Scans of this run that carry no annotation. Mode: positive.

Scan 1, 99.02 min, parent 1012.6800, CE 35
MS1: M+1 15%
mass = 570.552,670.481,685.443,686.471,687.439,688.475,689.439,880.254,898.883,994.608
Abund = 27,27,30,42,68,100,45,38,19,96

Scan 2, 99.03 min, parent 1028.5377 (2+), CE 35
mass = 1861.904,1912.664,1938.697,1972.340,1978.986,1983.661,1988.268,1989.681,1996.539,1997.462
Abund = 63,83,50,20,41,80,35,56,100,44

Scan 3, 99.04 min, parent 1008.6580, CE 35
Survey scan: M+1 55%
mass = 554.403,568.370,649.317,667.459,685.443,780.523,849.437,877.569,895.473,990.552
Abund = 8,11,8,19,100,9,11,19,18,49

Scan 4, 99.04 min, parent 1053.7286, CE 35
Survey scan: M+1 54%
mass = 482.571,488.415,554.519,572.333,685.073,686.513,693.488,922.106,1017.648,1035.664
Abund = 15,11,12,8,12,17,9,13,24,100

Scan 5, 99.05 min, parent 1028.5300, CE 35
mass = 460.401,533.344,554.641,651.222,672.467,682.241,895.850,934.856,1009.554,1010.531
Abund = 100,43,50,47,38,53,80,38,46,40

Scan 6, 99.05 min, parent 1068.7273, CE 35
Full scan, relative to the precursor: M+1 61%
mass = 381.380,745.430,771.662,949.770,1033.069,1050.978
Abund = 66,39,45,59,43,100

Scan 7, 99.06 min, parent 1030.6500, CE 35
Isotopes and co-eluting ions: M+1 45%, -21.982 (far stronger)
mass = 463.406,481.519,594.471,707.487,714.663,786.517,917.616,958.640,1002.892,1012.764
Abund = 20,6,11,67,13,100,44,24,12,15

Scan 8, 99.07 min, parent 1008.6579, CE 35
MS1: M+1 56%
mass = 455.231,554.413,568.263,667.496,685.416,780.453,849.390,877.559,895.455,990.565
Abund = 7,8,11,22,100,7,12,16,17,47

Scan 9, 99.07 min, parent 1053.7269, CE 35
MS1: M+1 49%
mass = 481.459,482.287,523.418,571.278,577.588,596.725,676.257,686.381,825.497,1035.659
Abund = 11,11,11,9,13,12,10,27,12,100

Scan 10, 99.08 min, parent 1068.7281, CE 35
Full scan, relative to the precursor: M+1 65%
mass = 435.339,605.190,701.557,708.334,717.764,726.580,881.526,1032.856,1050.231,1050.845
Abund = 21,7,10,8,8,6,20,38,15,100

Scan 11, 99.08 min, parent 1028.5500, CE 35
mass = 816.189,1009.769
Abund = 67,100

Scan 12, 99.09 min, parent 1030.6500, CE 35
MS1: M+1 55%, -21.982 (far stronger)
mass = 391.398,463.276,594.536,707.537,714.653,786.509,917.611,958.701,1002.817,1012.707
Abund = 8,26,16,76,19,100,45,22,15,14

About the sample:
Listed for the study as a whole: food metagenome, blank sample
Acquired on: LTQ-FT (Thermo Fisher Scientific)
Sample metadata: organism: food metagenome; food: Natto
Title: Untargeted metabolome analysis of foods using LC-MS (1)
